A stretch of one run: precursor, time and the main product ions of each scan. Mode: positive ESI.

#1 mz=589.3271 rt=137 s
mz = [589.3265,587.4473,531.2672,311.2584,59.0626];
I = [100,1,1,1,10];

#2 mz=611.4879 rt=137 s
mz = [611.4936,551.4331,524.3744,355.2238,295.1950];
I = [6,100,4,6,78];

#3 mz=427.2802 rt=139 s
mz = [427.2840,410.3541,410.3277,409.3332,409.2847,386.1624,383.2529,383.1850,369.1998,367.2600,367.2148,367.1992,333.1353,324.3246,307.1936,165.0969,105.0300,85.0275,59.0625];
I = [100,2,5,2,1,1,1,2,1,1,3,1,1,19,3,1,2,1,2];

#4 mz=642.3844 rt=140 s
mz = [642.3911,640.3799,625.4711,625.3140,625.1736,607.0801,601.4682,598.3845,583.3190,583.3043,583.2786,582.4327,582.3242,582.2990,582.2802,575.1390,555.3302,546.3423,539.2964,525.3813,524.3876,524.3671,506.3679,501.3588,501.3362,487.2869,453.3548,414.3238,386.1166,363.2738,345.2231,299.0829,251.0579,192.0594,184.0742,104.1092];
I = [100,1,1,3,1,1,2,1,2,1,1,1,3,1,2,1,17,2,1,5,6,7,1,2,1,2,1,3,1,1,3,1,1,3,2,2];

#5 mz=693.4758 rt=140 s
mz = [651.4485,633.4814,633.4317,633.3804,633.3311,633.3110,633.2158,633.1679,578.5265,573.4644,573.4140,573.3693,573.3403,562.3095,547.3524,546.3610,525.3688,524.3734,487.2845,415.2773,377.1994,377.1249,184.0715];
I = [3,8,47,5,6,6,4,16,11,5,100,7,10,6,5,14,3,13,5,6,10,9,5];

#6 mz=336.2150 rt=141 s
mz = [336.2121,319.2817,319.2231,319.0801,318.2845,295.1930,292.1808,253.1606,252.1727,235.1385,221.1153,193.1000,157.0472,127.0482,109.0630];
I = [21,7,12,5,4,100,5,8,7,3,3,8,4,5,3];

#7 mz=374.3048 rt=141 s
mz = [374.3055,357.3102,357.2928,357.2700,357.2473,357.2207,339.2880,333.2239,315.2374,315.1647,291.2534,271.9407,265.2504,263.2415,247.2282,208.1814,177.1258,147.1194,142.0831,129.0912,129.0687,121.0990,115.0401,109.1028,95.0853,83.0835,69.0726,67.0613];
I = [100,6,2,2,1,3,11,7,3,3,9,2,12,2,6,4,2,4,2,2,2,1,1,2,1,1,1,1];

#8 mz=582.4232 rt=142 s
mz = [582.4257,524.3716,506.3608,184.0729];
I = [14,100,9,11];

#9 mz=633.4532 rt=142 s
mz = [633.4561,616.2318,616.1750,615.1769,574.1470,573.4189,573.3511,571.1835,571.1512,560.1484,557.1626,556.1535,556.1230,555.1533,555.1389,547.3823,547.3546,547.3328,546.3819,546.3488,498.1411,487.2816,355.2793,295.1929];
I = [100,1,14,2,1,4,4,4,1,2,1,1,1,1,1,1,1,1,2,3,4,3,1,1];

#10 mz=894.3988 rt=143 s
mz = [894.4051,864.5094,834.5927,807.0370,720.4810,638.1541,616.1768,594.1677,547.3590,546.3842,546.3538,524.3636,521.1556];
I = [100,3,4,5,4,64,86,11,13,7,22,8,3];

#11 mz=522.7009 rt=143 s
mz = [506.3786,506.3505,504.3503,504.3352,501.3089,500.7902,492.2957,491.7873,463.2361,459.2433,459.2130,403.2024,192.9516,184.0749,141.0146,136.9310,124.9967,104.1074,60.0815,59.0627];
I = [12,14,4,30,9,23,46,21,25,8,51,13,5,100,5,7,4,23,4,11];

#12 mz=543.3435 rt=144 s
mz = [543.3447,541.6162,514.3080,513.8086,507.3648,506.3595,506.2958,504.8059,503.2476,460.2339,459.2198,447.2776,447.2177,443.2292,342.3065,341.3055,330.2028,329.2055,328.2020,323.2241,316.9500,296.0644,242.9166,240.0994,236.9842,184.0755,162.9470,104.1081,86.0962];
I = [100,1,2,6,2,14,2,1,1,1,5,1,2,1,1,3,1,1,1,1,1,1,1,1,1,1,2,8,1];

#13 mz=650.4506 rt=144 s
mz = [650.4481,524.3703,184.0721];
I = [94,100,15];

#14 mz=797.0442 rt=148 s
mz = [797.0364,547.3550,546.3504,525.3745,524.3710,506.3584,487.2790,184.0729,104.1076];
I = [61,13,100,10,69,7,16,6,4];

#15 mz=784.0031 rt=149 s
mz = [784.0023,543.3364,525.3757,524.3707,506.3615,184.0732];
I = [31,5,13,100,6,7];

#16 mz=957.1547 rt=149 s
mz = [945.4695,901.4988,901.4606,899.4553,897.6381,816.5272,816.0111,698.3113,675.2375,674.2243,617.1797,616.1749,562.3250,547.3726,547.3503,546.3534,524.3674,487.2970,487.2706,104.1085];
I = [5,5,3,3,4,20,36,4,49,23,99,68,14,3,11,100,8,6,10,12];

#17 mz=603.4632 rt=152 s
mz = [603.4673,542.2242,339.2186,321.2103];
I = [81,4,4,100];

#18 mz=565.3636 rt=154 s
mz = [565.3597,547.3597,530.1738,464.3110,435.3026,358.2750,149.0738];
I = [76,59,3,8,100,7,9];

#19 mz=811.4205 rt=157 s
mz = [811.4161,175.1193];
I = [84,100];

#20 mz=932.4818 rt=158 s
mz = [932.4853,654.3329,637.3066,581.2410];
I = [10,49,100,13];

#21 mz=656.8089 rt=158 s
mz = [656.8091,654.3372,648.2968,640.3137,639.3104,638.3121,637.3020,616.1748,584.2564,583.2493,582.2435,581.2413,528.1837,527.1893,526.1857,525.1806,394.0876,393.0883,337.0293];
I = [24,14,4,100,100,12,73,7,28,49,14,23,7,12,4,7,3,4,3];

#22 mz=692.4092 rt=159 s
mz = [675.4714,675.3923,660.2855,632.3012,632.2552,632.1965,632.1730,619.3246,577.5192,563.2715,563.2545,545.2532,541.3212,485.2744,414.2643,413.2716,184.0745,119.0849];
I = [5,100,4,3,3,6,17,4,18,7,9,8,3,3,3,4,5,8];

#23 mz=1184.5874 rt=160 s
mz = [1184.6010,654.3328,637.3023,548.3005,531.2742,397.2023];
I = [59,3,10,11,100,5];

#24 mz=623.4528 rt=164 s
mz = [621.4576,615.4427,614.9417,564.3457,507.3091,502.8145,482.3993,482.3510,401.3661,353.2229,341.7684,265.1591,261.1181,243.1494,185.0765,184.0753,177.1089,155.0943,134.0867,133.0860,89.0609,71.0855];
I = [16,32,100,12,14,6,17,93,8,5,9,4,10,8,11,53,33,5,4,49,23,4];

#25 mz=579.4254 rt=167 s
mz = [579.4272,570.9130,301.1406];
I = [30,6,100];

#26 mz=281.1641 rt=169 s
mz = [281.1649,207.0912,206.0888,205.0893,151.0284,150.0264,149.0233,123.0324,122.0323,121.0292];
I = [26,17,6,5,100,78,57,4,4,4];

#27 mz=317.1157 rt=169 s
mz = [317.1158,300.2578,300.2235,299.1509,282.2404,276.0515,275.1951,257.9704,256.9665,254.9079,197.0768,196.9807,196.9643,196.9204,109.0649,98.9745,88.1168];
I = [100,6,3,8,5,1,4,1,22,2,3,2,2,5,2,2,3];

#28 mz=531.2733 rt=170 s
mz = [531.2745,411.1798,397.2044,307.1176,263.1267,261.1118,243.1039,235.1479,133.0647,119.0856];
I = [100,7,10,5,7,1,2,2,7,41];

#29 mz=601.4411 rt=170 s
mz = [541.1907,416.2512,415.2483,323.1592,89.0617,71.0615,59.0703];
I = [18,16,21,9,10,100,24];

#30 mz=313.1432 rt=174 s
mz = [296.2726,296.2208,253.2237,239.0796,239.0578,212.1332,205.0868,170.1182,149.0229,91.0545,65.0397];
I = [4,6,4,3,4,4,25,6,100,80,3];

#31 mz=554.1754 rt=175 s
mz = [554.1755,537.1500,519.1397,445.1233,371.1021,355.0711,341.0230,297.0839,281.0519,267.0001,223.0632,207.0323];
I = [28,9,5,3,100,68,4,6,22,20,26,10];

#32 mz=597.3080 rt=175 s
mz = [597.3083,539.4001,539.3782,537.3101,537.2752,455.1373,59.0624];
I = [100,1,1,1,1,1,10];

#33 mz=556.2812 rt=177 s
mz = [556.2806,539.2551,539.1492,521.1401,483.1976,373.1003,372.1020,371.1012,357.0691,356.0715,355.0710,299.0856,297.0827,283.0494,282.0504,281.0527,268.9979,268.0011,266.9993,225.0609,224.0636,223.0631,209.0302,207.0315,159.0792];
I = [6,49,13,7,4,100,21,37,70,15,22,4,3,16,6,11,14,5,10,13,7,19,5,8,7];

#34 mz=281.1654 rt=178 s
mz = [281.1655,265.0214,248.9897,207.0914,206.0892,205.0867,151.0285,150.0263,149.0231,122.0312,121.0282];
I = [28,3,4,17,8,3,100,78,54,5,3];

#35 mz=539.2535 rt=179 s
mz = [539.2549,537.6759,522.3503,521.4020,521.3723,483.1813,481.2656,479.1099,478.9353,447.1206,388.2528,373.0985,372.1144,371.1056,371.0887,357.0666,356.0740,355.0781,355.0646,283.0499,281.0482,269.0009,267.0058,261.1134,253.1237,225.0636,223.0632,207.0343,185.0762,184.0725,175.0185,159.0805,131.0848,107.0491,104.1075,59.0629];
I = [100,5,5,13,14,11,7,7,5,5,7,54,7,20,4,44,9,5,11,6,9,15,11,16,10,11,9,4,16,49,6,24,5,5,14,4];

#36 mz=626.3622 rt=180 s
mz = [626.3618,609.4431,609.2846,591.4971,591.3907,591.1761,566.3033,566.1365,566.1063,564.0982,550.3849,528.3790,506.2960,467.3827,463.2710,433.3961,432.3871,431.3864,431.0677,356.0624,348.2873,341.0254,301.1361,184.0807,163.0737,161.0966,155.0732,88.1126,88.0790,85.1004,59.0593];
I = [100,3,1,1,4,2,4,4,1,2,1,2,5,2,3,4,2,1,2,1,1,1,3,1,1,2,1,16,1,1,1];

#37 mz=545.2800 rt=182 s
mz = [545.2808,435.1677,379.1056,229.0022,183.0412];
I = [48,100,9,29,13];

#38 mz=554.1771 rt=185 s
mz = [554.1760,537.1500,519.1398,371.1011,355.0684,341.0164,297.0811,281.0510,266.9986,223.0624,207.0305];
I = [29,9,5,100,69,4,6,22,17,24,9];

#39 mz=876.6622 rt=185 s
mz = [876.6580,859.6257,603.5328,579.5330,578.5195,577.5172,576.5032];
I = [100,5,35,2,2,56,2];

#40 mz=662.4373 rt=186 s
mz = [662.4359,644.4307,521.4175];
I = [100,32,83];

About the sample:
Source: Mus musculus
Method: QTOF positive mode
Material: liver
Medium: high fat diet for 10 weeks
Genotype: knockout
Dataset: Metabolomics Workbench ST000683 - GNPS - Untargeted Lipidomics for hepatic lipid profile wild type versus knockout
MassIVE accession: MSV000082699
